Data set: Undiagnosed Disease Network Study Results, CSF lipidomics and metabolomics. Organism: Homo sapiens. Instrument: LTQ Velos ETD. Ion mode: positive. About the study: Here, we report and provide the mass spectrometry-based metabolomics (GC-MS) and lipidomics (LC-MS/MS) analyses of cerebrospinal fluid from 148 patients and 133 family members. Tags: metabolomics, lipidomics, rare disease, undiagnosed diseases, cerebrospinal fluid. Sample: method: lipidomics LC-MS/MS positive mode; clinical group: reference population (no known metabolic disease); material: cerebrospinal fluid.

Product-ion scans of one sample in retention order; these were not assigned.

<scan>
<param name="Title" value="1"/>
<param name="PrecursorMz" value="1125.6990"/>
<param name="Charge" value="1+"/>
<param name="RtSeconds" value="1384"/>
<ions>
<p peak_mz="781.599" rel_int="117"/>
<p peak_mz="811.376" rel_int="139"/>
<p peak_mz="835.713" rel_int="131"/>
<p peak_mz="1065.707" rel_int="265"/>
<p peak_mz="1067.683" rel_int="1000"/>
<p peak_mz="1075.914" rel_int="106"/>
<p peak_mz="1089.809" rel_int="130"/>
<p peak_mz="1106.725" rel_int="269"/>
<p peak_mz="1107.719" rel_int="230"/>
<p peak_mz="1108.809" rel_int="299"/>
</ions>
</scan>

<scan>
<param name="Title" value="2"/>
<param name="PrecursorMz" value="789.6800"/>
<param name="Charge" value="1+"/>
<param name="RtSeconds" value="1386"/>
<ions>
<p peak_mz="184.011" rel_int="1000"/>
<p peak_mz="185.031" rel_int="255"/>
<p peak_mz="186.039" rel_int="93"/>
<p peak_mz="733.326" rel_int="96"/>
<p peak_mz="771.687" rel_int="226"/>
</ions>
</scan>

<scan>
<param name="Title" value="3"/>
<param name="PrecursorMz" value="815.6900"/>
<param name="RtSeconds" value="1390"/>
<ions>
<p peak_mz="184.067" rel_int="1000"/>
<p peak_mz="185.040" rel_int="269"/>
<p peak_mz="186.052" rel_int="104"/>
<p peak_mz="796.755" rel_int="65"/>
<p peak_mz="797.756" rel_int="347"/>
<p peak_mz="798.769" rel_int="29"/>
<p peak_mz="815.683" rel_int="346"/>
</ions>
</scan>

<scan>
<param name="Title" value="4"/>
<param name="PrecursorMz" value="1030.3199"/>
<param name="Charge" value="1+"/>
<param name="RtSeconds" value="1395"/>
<ions>
<p peak_mz="163.061" rel_int="40"/>
<p peak_mz="207.069" rel_int="46"/>
<p peak_mz="223.064" rel_int="67"/>
<p peak_mz="225.060" rel_int="31"/>
<p peak_mz="237.080" rel_int="1000"/>
<p peak_mz="238.080" rel_int="392"/>
<p peak_mz="239.076" rel_int="387"/>
<p peak_mz="240.078" rel_int="67"/>
<p peak_mz="311.098" rel_int="51"/>
<p peak_mz="313.096" rel_int="28"/>
</ions>
</scan>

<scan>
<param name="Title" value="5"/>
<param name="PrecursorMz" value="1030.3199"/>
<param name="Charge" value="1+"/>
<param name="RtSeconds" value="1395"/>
<ions>
<p peak_mz="237.071" rel_int="51"/>
<p peak_mz="238.098" rel_int="30"/>
<p peak_mz="239.122" rel_int="31"/>
<p peak_mz="979.741" rel_int="116"/>
<p peak_mz="980.519" rel_int="320"/>
<p peak_mz="981.288" rel_int="1000"/>
</ions>
</scan>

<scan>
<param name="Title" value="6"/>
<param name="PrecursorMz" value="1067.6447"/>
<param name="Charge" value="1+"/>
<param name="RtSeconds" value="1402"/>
<ions>
<p peak_mz="843.400" rel_int="32"/>
<p peak_mz="899.458" rel_int="242"/>
<p peak_mz="955.520" rel_int="1000"/>
<p peak_mz="1011.584" rel_int="108"/>
</ions>
</scan>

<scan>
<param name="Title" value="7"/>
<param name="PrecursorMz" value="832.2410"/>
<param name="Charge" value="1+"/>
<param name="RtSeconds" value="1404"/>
<ions>
<p peak_mz="149.045" rel_int="286"/>
<p peak_mz="221.085" rel_int="494"/>
<p peak_mz="225.043" rel_int="168"/>
<p peak_mz="281.052" rel_int="491"/>
<p peak_mz="285.010" rel_int="183"/>
<p peak_mz="299.062" rel_int="300"/>
<p peak_mz="341.019" rel_int="252"/>
<p peak_mz="355.071" rel_int="1000"/>
<p peak_mz="359.029" rel_int="167"/>
<p peak_mz="415.038" rel_int="229"/>
</ions>
</scan>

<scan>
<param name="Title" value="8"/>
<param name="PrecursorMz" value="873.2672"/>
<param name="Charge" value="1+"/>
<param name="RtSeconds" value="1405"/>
<ions>
<p peak_mz="309.315" rel_int="517"/>
<p peak_mz="710.663" rel_int="359"/>
<p peak_mz="711.622" rel_int="490"/>
<p peak_mz="798.854" rel_int="399"/>
<p peak_mz="813.544" rel_int="587"/>
<p peak_mz="814.658" rel_int="319"/>
<p peak_mz="815.636" rel_int="335"/>
<p peak_mz="837.797" rel_int="442"/>
<p peak_mz="854.790" rel_int="765"/>
<p peak_mz="856.654" rel_int="1000"/>
</ions>
</scan>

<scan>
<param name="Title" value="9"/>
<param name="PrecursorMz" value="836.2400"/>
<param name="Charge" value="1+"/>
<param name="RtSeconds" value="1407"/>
<ions>
<p peak_mz="283.070" rel_int="228"/>
<p peak_mz="355.112" rel_int="554"/>
<p peak_mz="356.074" rel_int="434"/>
<p peak_mz="357.086" rel_int="1000"/>
<p peak_mz="358.056" rel_int="378"/>
<p peak_mz="359.067" rel_int="295"/>
<p peak_mz="505.147" rel_int="177"/>
<p peak_mz="776.699" rel_int="375"/>
<p peak_mz="777.693" rel_int="178"/>
<p peak_mz="819.269" rel_int="135"/>
</ions>
</scan>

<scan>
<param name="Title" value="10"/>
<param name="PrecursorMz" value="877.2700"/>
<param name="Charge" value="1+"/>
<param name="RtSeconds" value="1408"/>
<ions>
<p peak_mz="184.076" rel_int="132"/>
<p peak_mz="311.205" rel_int="121"/>
<p peak_mz="681.148" rel_int="120"/>
<p peak_mz="817.473" rel_int="813"/>
<p peak_mz="818.656" rel_int="175"/>
<p peak_mz="839.365" rel_int="141"/>
<p peak_mz="858.969" rel_int="500"/>
<p peak_mz="859.830" rel_int="1000"/>
<p peak_mz="860.755" rel_int="275"/>
<p peak_mz="869.229" rel_int="135"/>
</ions>
</scan>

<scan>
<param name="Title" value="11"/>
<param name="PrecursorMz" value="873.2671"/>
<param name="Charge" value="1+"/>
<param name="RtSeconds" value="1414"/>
<ions>
<p peak_mz="309.307" rel_int="136"/>
<p peak_mz="634.669" rel_int="120"/>
<p peak_mz="710.719" rel_int="118"/>
<p peak_mz="796.723" rel_int="1000"/>
<p peak_mz="797.691" rel_int="277"/>
<p peak_mz="812.881" rel_int="144"/>
<p peak_mz="813.731" rel_int="288"/>
<p peak_mz="814.695" rel_int="385"/>
<p peak_mz="854.664" rel_int="146"/>
<p peak_mz="855.609" rel_int="174"/>
</ions>
</scan>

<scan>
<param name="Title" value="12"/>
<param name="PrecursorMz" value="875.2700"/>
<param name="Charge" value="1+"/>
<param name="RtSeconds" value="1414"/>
<ions>
<p peak_mz="601.556" rel_int="182"/>
<p peak_mz="713.643" rel_int="274"/>
<p peak_mz="750.434" rel_int="171"/>
<p peak_mz="795.832" rel_int="254"/>
<p peak_mz="798.649" rel_int="190"/>
<p peak_mz="815.713" rel_int="1000"/>
<p peak_mz="816.669" rel_int="487"/>
<p peak_mz="840.625" rel_int="231"/>
<p peak_mz="856.886" rel_int="231"/>
<p peak_mz="857.657" rel_int="338"/>
</ions>
</scan>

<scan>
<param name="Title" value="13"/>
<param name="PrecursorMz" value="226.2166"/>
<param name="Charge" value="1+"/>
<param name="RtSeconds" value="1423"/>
<ions>
<p peak_mz="100.119" rel_int="1000"/>
<p peak_mz="123.141" rel_int="183"/>
<p peak_mz="141.126" rel_int="558"/>
<p peak_mz="150.039" rel_int="160"/>
<p peak_mz="166.093" rel_int="789"/>
<p peak_mz="167.198" rel_int="833"/>
<p peak_mz="169.149" rel_int="89"/>
<p peak_mz="180.219" rel_int="57"/>
<p peak_mz="184.222" rel_int="102"/>
<p peak_mz="208.247" rel_int="359"/>
</ions>
</scan>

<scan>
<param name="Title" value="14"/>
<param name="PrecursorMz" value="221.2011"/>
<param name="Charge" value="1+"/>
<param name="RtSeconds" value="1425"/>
<ions>
<p peak_mz="161.119" rel_int="56"/>
<p peak_mz="162.052" rel_int="67"/>
<p peak_mz="165.062" rel_int="37"/>
<p peak_mz="175.136" rel_int="37"/>
<p peak_mz="179.167" rel_int="41"/>
<p peak_mz="180.073" rel_int="11"/>
<p peak_mz="185.113" rel_int="20"/>
<p peak_mz="203.105" rel_int="143"/>
<p peak_mz="204.114" rel_int="69"/>
<p peak_mz="221.203" rel_int="1000"/>
</ions>
</scan>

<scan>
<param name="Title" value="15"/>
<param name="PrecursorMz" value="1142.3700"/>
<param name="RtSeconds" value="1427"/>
<ions>
<p peak_mz="465.337" rel_int="438"/>
<p peak_mz="688.323" rel_int="547"/>
<p peak_mz="784.784" rel_int="709"/>
<p peak_mz="797.639" rel_int="1000"/>
<p peak_mz="832.540" rel_int="328"/>
<p peak_mz="837.675" rel_int="204"/>
<p peak_mz="1058.062" rel_int="898"/>
<p peak_mz="1085.020" rel_int="672"/>
<p peak_mz="1094.597" rel_int="305"/>
<p peak_mz="1124.942" rel_int="394"/>
</ions>
</scan>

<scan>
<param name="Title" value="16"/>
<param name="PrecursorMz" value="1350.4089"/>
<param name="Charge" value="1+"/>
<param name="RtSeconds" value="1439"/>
<ions>
<p peak_mz="1051.064" rel_int="379"/>
<p peak_mz="1165.992" rel_int="1000"/>
<p peak_mz="1201.738" rel_int="488"/>
<p peak_mz="1219.662" rel_int="497"/>
<p peak_mz="1254.858" rel_int="406"/>
<p peak_mz="1266.142" rel_int="413"/>
<p peak_mz="1297.977" rel_int="615"/>
<p peak_mz="1314.673" rel_int="404"/>
<p peak_mz="1315.567" rel_int="369"/>
<p peak_mz="1333.753" rel_int="489"/>
</ions>
</scan>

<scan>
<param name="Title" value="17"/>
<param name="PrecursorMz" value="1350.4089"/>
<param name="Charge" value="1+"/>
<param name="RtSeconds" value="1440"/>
<ions>
<p peak_mz="1030.799" rel_int="434"/>
<p peak_mz="1082.620" rel_int="308"/>
<p peak_mz="1166.227" rel_int="326"/>
<p peak_mz="1170.062" rel_int="335"/>
<p peak_mz="1208.201" rel_int="308"/>
<p peak_mz="1292.088" rel_int="1000"/>
<p peak_mz="1293.644" rel_int="256"/>
<p peak_mz="1312.877" rel_int="236"/>
<p peak_mz="1332.223" rel_int="583"/>
<p peak_mz="1333.064" rel_int="393"/>
</ions>
</scan>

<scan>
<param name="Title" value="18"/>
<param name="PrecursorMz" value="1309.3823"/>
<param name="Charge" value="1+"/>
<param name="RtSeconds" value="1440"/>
<ions>
<p peak_mz="504.260" rel_int="207"/>
<p peak_mz="1075.783" rel_int="294"/>
<p peak_mz="1225.319" rel_int="355"/>
<p peak_mz="1226.205" rel_int="292"/>
<p peak_mz="1245.016" rel_int="254"/>
<p peak_mz="1261.298" rel_int="1000"/>
<p peak_mz="1273.911" rel_int="219"/>
<p peak_mz="1274.881" rel_int="348"/>
<p peak_mz="1292.259" rel_int="436"/>
<p peak_mz="1292.973" rel_int="227"/>
</ions>
</scan>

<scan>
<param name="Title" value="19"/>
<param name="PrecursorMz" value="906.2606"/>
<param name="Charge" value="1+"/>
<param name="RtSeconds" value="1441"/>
<ions>
<p peak_mz="149.045" rel_int="449"/>
<p peak_mz="221.085" rel_int="726"/>
<p peak_mz="225.043" rel_int="373"/>
<p peak_mz="281.052" rel_int="528"/>
<p peak_mz="285.010" rel_int="261"/>
<p peak_mz="299.062" rel_int="312"/>
<p peak_mz="341.019" rel_int="910"/>
<p peak_mz="355.071" rel_int="1000"/>
<p peak_mz="359.029" rel_int="585"/>
<p peak_mz="429.090" rel_int="326"/>
</ions>
</scan>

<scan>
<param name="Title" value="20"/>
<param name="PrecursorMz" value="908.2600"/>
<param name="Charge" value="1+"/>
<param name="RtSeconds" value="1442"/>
<ions>
<p peak_mz="149.045" rel_int="770"/>
<p peak_mz="221.085" rel_int="1000"/>
<p peak_mz="225.044" rel_int="507"/>
<p peak_mz="281.052" rel_int="661"/>
<p peak_mz="341.019" rel_int="831"/>
<p peak_mz="343.016" rel_int="462"/>
<p peak_mz="355.070" rel_int="966"/>
<p peak_mz="356.071" rel_int="421"/>
<p peak_mz="357.068" rel_int="503"/>
<p peak_mz="359.029" rel_int="551"/>
</ions>
</scan>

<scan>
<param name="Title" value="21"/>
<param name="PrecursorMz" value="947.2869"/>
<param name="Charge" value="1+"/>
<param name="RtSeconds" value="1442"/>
<ions>
<p peak_mz="579.605" rel_int="252"/>
<p peak_mz="721.573" rel_int="307"/>
<p peak_mz="861.388" rel_int="255"/>
<p peak_mz="873.768" rel_int="279"/>
<p peak_mz="879.744" rel_int="268"/>
<p peak_mz="889.783" rel_int="748"/>
<p peak_mz="911.800" rel_int="1000"/>
<p peak_mz="928.844" rel_int="382"/>
<p peak_mz="929.967" rel_int="547"/>
<p peak_mz="930.700" rel_int="304"/>
</ions>
</scan>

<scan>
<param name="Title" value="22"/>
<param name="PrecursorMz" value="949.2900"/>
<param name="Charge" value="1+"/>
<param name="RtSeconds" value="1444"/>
<ions>
<p peak_mz="530.598" rel_int="141"/>
<p peak_mz="651.117" rel_int="242"/>
<p peak_mz="710.564" rel_int="186"/>
<p peak_mz="837.822" rel_int="368"/>
<p peak_mz="863.768" rel_int="205"/>
<p peak_mz="888.770" rel_int="241"/>
<p peak_mz="889.556" rel_int="210"/>
<p peak_mz="913.898" rel_int="248"/>
<p peak_mz="931.553" rel_int="1000"/>
<p peak_mz="932.790" rel_int="379"/>
</ions>
</scan>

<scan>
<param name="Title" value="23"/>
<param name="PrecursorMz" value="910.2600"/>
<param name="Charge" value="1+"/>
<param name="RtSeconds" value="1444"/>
<ions>
<p peak_mz="149.045" rel_int="952"/>
<p peak_mz="221.085" rel_int="1000"/>
<p peak_mz="281.052" rel_int="575"/>
<p peak_mz="341.019" rel_int="645"/>
<p peak_mz="342.019" rel_int="583"/>
<p peak_mz="343.017" rel_int="804"/>
<p peak_mz="355.071" rel_int="716"/>
<p peak_mz="356.071" rel_int="504"/>
<p peak_mz="357.069" rel_int="912"/>
<p peak_mz="361.028" rel_int="507"/>
</ions>
</scan>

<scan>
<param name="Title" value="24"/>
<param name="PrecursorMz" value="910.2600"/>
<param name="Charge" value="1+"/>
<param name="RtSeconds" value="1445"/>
<ions>
<p peak_mz="342.945" rel_int="181"/>
<p peak_mz="355.063" rel_int="289"/>
<p peak_mz="356.069" rel_int="235"/>
<p peak_mz="357.069" rel_int="488"/>
<p peak_mz="429.072" rel_int="418"/>
<p peak_mz="430.039" rel_int="478"/>
<p peak_mz="431.044" rel_int="1000"/>
<p peak_mz="432.072" rel_int="510"/>
<p peak_mz="433.064" rel_int="320"/>
<p peak_mz="893.139" rel_int="234"/>
</ions>
</scan>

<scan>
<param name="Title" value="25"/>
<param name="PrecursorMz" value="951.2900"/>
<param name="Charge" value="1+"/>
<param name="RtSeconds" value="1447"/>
<ions>
<p peak_mz="850.832" rel_int="236"/>
<p peak_mz="866.684" rel_int="601"/>
<p peak_mz="888.091" rel_int="275"/>
<p peak_mz="890.456" rel_int="281"/>
<p peak_mz="891.728" rel_int="1000"/>
<p peak_mz="892.727" rel_int="349"/>
<p peak_mz="912.634" rel_int="260"/>
<p peak_mz="915.419" rel_int="275"/>
<p peak_mz="932.844" rel_int="309"/>
<p peak_mz="933.740" rel_int="897"/>
</ions>
</scan>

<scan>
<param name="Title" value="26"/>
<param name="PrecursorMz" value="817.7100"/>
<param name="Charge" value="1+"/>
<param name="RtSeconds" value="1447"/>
<ions>
<p peak_mz="184.053" rel_int="1000"/>
<p peak_mz="185.055" rel_int="277"/>
<p peak_mz="186.046" rel_int="83"/>
<p peak_mz="757.603" rel_int="33"/>
<p peak_mz="798.944" rel_int="24"/>
<p peak_mz="799.824" rel_int="285"/>
<p peak_mz="800.717" rel_int="34"/>
<p peak_mz="817.702" rel_int="175"/>
</ions>
</scan>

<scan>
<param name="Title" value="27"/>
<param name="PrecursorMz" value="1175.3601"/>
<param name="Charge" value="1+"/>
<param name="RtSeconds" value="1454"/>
<ions>
<p peak_mz="158.935" rel_int="26"/>
<p peak_mz="163.061" rel_int="75"/>
<p peak_mz="207.067" rel_int="62"/>
<p peak_mz="223.063" rel_int="110"/>
<p peak_mz="237.080" rel_int="1000"/>
<p peak_mz="238.080" rel_int="167"/>
<p peak_mz="239.078" rel_int="84"/>
<p peak_mz="440.789" rel_int="37"/>
<p peak_mz="492.431" rel_int="31"/>
<p peak_mz="575.232" rel_int="31"/>
</ions>
</scan>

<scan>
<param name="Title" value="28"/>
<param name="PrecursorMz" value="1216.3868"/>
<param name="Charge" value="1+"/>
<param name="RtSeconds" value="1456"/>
<ions>
<p peak_mz="519.278" rel_int="473"/>
<p peak_mz="756.470" rel_int="662"/>
<p peak_mz="987.598" rel_int="443"/>
<p peak_mz="1106.860" rel_int="433"/>
<p peak_mz="1113.010" rel_int="419"/>
<p peak_mz="1157.526" rel_int="796"/>
<p peak_mz="1159.582" rel_int="916"/>
<p peak_mz="1181.340" rel_int="534"/>
<p peak_mz="1199.875" rel_int="1000"/>
<p peak_mz="1206.415" rel_int="416"/>
</ions>
</scan>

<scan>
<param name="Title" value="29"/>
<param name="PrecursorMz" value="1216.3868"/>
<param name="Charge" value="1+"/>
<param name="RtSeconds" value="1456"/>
<ions>
<p peak_mz="569.321" rel_int="355"/>
<p peak_mz="916.519" rel_int="339"/>
<p peak_mz="1131.180" rel_int="366"/>
<p peak_mz="1132.072" rel_int="296"/>
<p peak_mz="1140.253" rel_int="249"/>
<p peak_mz="1155.954" rel_int="277"/>
<p peak_mz="1158.297" rel_int="253"/>
<p peak_mz="1171.892" rel_int="263"/>
<p peak_mz="1198.282" rel_int="314"/>
<p peak_mz="1199.112" rel_int="1000"/>
</ions>
</scan>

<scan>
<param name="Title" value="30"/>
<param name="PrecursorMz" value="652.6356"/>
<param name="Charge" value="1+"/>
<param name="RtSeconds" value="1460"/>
<ions>
<p peak_mz="311.363" rel_int="22"/>
<p peak_mz="384.305" rel_int="17"/>
<p peak_mz="503.255" rel_int="15"/>
<p peak_mz="592.314" rel_int="15"/>
<p peak_mz="593.136" rel_int="15"/>
<p peak_mz="594.492" rel_int="24"/>
<p peak_mz="634.888" rel_int="118"/>
<p peak_mz="635.642" rel_int="134"/>
<p peak_mz="644.123" rel_int="12"/>
<p peak_mz="652.639" rel_int="1000"/>
</ions>
</scan>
